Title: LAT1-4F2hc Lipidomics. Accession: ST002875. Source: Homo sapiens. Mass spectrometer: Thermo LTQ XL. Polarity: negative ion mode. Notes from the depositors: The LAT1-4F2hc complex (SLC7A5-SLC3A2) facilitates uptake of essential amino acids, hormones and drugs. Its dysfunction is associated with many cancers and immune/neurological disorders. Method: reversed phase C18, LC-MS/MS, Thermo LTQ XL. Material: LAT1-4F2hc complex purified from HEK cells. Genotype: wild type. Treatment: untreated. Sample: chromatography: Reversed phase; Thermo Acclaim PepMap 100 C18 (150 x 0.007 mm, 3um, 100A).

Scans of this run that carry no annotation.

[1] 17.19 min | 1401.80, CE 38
# >25%
1145.54, 1163.56
# 5-25%
983.50, 1001.53

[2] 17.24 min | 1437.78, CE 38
# >25%
1401.64

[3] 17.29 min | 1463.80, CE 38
# >25%
1427.65

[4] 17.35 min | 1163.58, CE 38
# >25%
983.51, 1001.50
# 5-25%
821.46, 839.48, 984.52, 1002.54
# <5%
803.46, 822.54

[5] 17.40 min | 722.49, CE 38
# >25%
662.45

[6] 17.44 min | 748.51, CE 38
# >25%
688.46

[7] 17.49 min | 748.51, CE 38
# >25%
688.46

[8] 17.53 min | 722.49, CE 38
# >25%
662.46

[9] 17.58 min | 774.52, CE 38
# >25%
714.48

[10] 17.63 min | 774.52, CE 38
# >25%
714.47

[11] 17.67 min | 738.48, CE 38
# >25%
688.45

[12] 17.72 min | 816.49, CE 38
# >25%
603.33, 748.29, 756.41, 758.47, 766.62
# 5-25%
281.37, 697.51, 714.44, 741.32, 742.56, 754.73, 755.77, 757.59, 764.37, 765.79, 770.68, 771.45, 772.47, 777.54, 780.58, 797.67, 798.53

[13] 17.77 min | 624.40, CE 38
# >25%
202.09
# 5-25%
564.46
# <5%
578.52, 580.54, 586.71

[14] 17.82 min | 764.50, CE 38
# >25%
714.47
# <5%
703.59

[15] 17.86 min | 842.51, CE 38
# >25%
774.33, 782.30, 797.45
# 5-25%
661.46, 679.52, 680.57, 705.56, 773.47, 784.62, 791.52, 795.91, 798.62, 805.53, 811.46, 823.55, 824.60, 827.69, 833.73
# <5%
706.40, 715.51, 790.41, 832.42

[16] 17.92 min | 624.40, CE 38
# >25%
202.05
# 5-25%
564.49, 605.27, 606.42
# <5%
579.62, 580.52, 586.51, 588.54

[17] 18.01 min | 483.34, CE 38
# >25%
346.26, 346.89, 354.69, 356.83, 414.67, 423.32, 425.44, 438.78, 439.47, 463.21, 465.32
# 5-25%
210.10, 255.21, 278.90, 287.01, 356.06, 415.58, 437.49, 440.36, 447.16, 453.38, 455.28

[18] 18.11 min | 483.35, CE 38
# >25%
346.74, 356.61, 414.71, 425.40, 439.26, 465.33
# 5-25%
255.40, 257.19, 278.71, 354.63, 355.36, 409.38, 415.36, 416.37, 419.52, 421.25, 437.44, 440.18, 447.46, 453.45, 455.05, 462.94

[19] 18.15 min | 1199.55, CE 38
# >25%
1163.55

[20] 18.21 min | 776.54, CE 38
# >25%
716.47

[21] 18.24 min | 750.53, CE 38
# >25%
690.47

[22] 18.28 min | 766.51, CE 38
# >25%
716.47

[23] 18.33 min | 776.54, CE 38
# >25%
716.49

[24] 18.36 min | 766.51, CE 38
# >25%
716.46

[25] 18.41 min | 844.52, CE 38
# >25%
776.33, 784.31
# 5-25%
775.35
# <5%
716.47

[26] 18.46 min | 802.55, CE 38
# >25%
742.49

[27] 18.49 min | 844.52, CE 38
# >25%
776.46, 784.33
# 5-25%
775.57, 794.52
# <5%
716.54, 769.48

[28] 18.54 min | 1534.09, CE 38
# >25%
742.49, 775.62, 776.49, 802.26, 1472.97, 1473.71
# 5-25%
716.69, 734.77, 918.53, 1296.33, 1497.86

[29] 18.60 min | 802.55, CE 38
# >25%
742.50

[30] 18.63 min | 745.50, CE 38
# >25%
253.23, 281.27
# 5-25%
389.24, 417.23, 463.27, 491.37
# <5%
255.26, 279.24

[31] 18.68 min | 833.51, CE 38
# >25%
253.26, 281.26, 417.26, 551.31, 579.35
# 5-25%
241.01, 255.30, 279.27, 297.06, 389.23, 391.20, 553.31, 569.33, 597.34
# <5%
315.15, 435.35, 577.33, 772.60

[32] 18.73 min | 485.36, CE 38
# >25%
387.04, 409.05, 485.25
# 5-25%
212.17, 231.20, 288.46, 289.11, 309.08, 365.11, 391.25, 407.63, 410.17, 413.32, 425.06, 441.38, 454.50, 465.40, 467.27, 468.87

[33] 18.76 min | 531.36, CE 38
# >25%
260.26, 485.38, 487.43, 515.25
# 5-25%
212.17, 216.25, 280.98, 286.63, 287.39, 313.41, 331.34, 400.29, 439.21, 445.58, 470.15, 471.22, 491.08, 496.40, 503.61, 513.38, 516.45
# <5%
514.25

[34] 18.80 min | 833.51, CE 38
# >25%
241.04, 253.32, 255.27, 281.27, 297.04, 391.23, 417.22, 551.33, 553.31, 579.33
# 5-25%
279.27, 389.23, 569.33, 571.37, 577.36, 597.38, 772.62
# <5%
315.13, 415.22

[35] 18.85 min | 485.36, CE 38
# >25%
387.12, 409.32, 441.32, 485.18
# 5-25%
151.98, 410.31, 444.94, 465.11, 467.17, 469.46

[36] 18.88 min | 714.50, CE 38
# >25%
253.24, 281.28
# 5-25%
450.30, 478.31

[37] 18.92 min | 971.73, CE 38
# >25%
485.54
# 5-25%
484.88
# <5%
701.70, 904.25, 953.97

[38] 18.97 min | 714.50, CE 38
# >25%
253.24, 281.27
# 5-25%
450.30, 478.30

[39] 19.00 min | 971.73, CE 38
# >25%
485.31

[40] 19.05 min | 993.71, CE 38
# >25%
607.37, 893.67
# <5%
507.42

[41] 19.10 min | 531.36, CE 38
# >25%
260.24, 485.40, 487.29
# 5-25%
212.10, 243.18, 253.10, 287.37, 313.24, 400.57, 463.22, 471.96, 488.04, 491.23, 501.37, 503.60, 511.10, 513.52, 515.45, 516.28
# <5%
230.18, 261.27, 421.47

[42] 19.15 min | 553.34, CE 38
# >25%
167.00, 453.39

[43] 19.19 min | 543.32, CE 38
# >25%
443.35
# 5-25%
156.92

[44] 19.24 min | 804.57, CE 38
# >25%
744.52

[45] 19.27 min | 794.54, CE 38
# >25%
744.50
# <5%
377.33

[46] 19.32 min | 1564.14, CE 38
# >25%
744.52, 745.52, 804.49, 805.50, 1503.71, 1504.66
# 5-25%
803.88, 1502.86

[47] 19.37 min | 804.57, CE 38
# >25%
744.50

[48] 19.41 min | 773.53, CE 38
# >25%
281.26
# 5-25%
417.23, 491.28

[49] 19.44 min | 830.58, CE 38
# >25%
770.51

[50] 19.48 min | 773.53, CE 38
# >25%
281.27
# 5-25%
417.32, 491.31

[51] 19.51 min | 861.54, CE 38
# >25%
281.27, 417.24, 579.34
# 5-25%
241.03, 297.05, 597.38
# <5%
580.35

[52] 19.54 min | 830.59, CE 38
# >25%
770.50

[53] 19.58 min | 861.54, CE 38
# >25%
281.27, 417.25, 579.35
# 5-25%
241.00, 297.04, 597.36
# <5%
580.35

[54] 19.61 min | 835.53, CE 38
# >25%
255.26, 281.29, 391.24, 553.32, 579.34
# 5-25%
241.01, 283.27, 297.06, 417.25, 419.39, 571.35, 581.32, 766.42, 767.55, 774.60
# <5%
315.18, 409.35, 597.37

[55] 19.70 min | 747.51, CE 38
# >25%
255.28, 281.29
# 5-25%
391.23, 417.25, 465.39, 483.29, 491.30
# <5%
253.24, 283.32, 509.31

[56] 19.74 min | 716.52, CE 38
# >25%
255.26, 281.25
# 5-25%
253.25, 452.31
# <5%
283.26

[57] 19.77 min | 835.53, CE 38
# >25%
255.25, 281.29, 391.25, 553.32, 579.37, 766.43
# 5-25%
241.04, 283.26, 297.07, 417.25, 419.23, 571.33, 581.33, 767.48, 774.59
# <5%
253.24, 315.14, 409.22, 551.27, 599.31, 776.49

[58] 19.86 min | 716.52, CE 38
# >25%
255.27, 281.29
# 5-25%
253.24, 283.29, 452.30
# <5%
480.33

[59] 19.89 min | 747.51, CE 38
# >25%
255.27, 281.27
# 5-25%
253.33, 283.28, 391.29, 417.26, 419.36, 465.30, 483.30
# <5%
491.30, 493.31, 509.34, 511.35

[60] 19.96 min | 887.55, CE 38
# >25%
281.27, 307.30, 417.25, 579.33, 597.36
# 5-25%
297.07, 443.22, 580.34, 605.35
# <5%
282.28, 418.30, 435.28, 581.37, 623.32

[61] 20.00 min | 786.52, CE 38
# >25%
699.44
# 5-25%
281.30, 417.28, 435.32, 717.56

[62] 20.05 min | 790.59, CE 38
# >25%
730.52

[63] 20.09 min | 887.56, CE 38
# >25%
281.27, 307.29, 417.25, 579.33, 581.37, 597.38, 605.32
# 5-25%
282.40, 283.40, 297.04, 305.31, 419.33, 443.22, 580.35, 599.39, 603.34
# <5%
315.18, 418.47, 435.31, 623.41
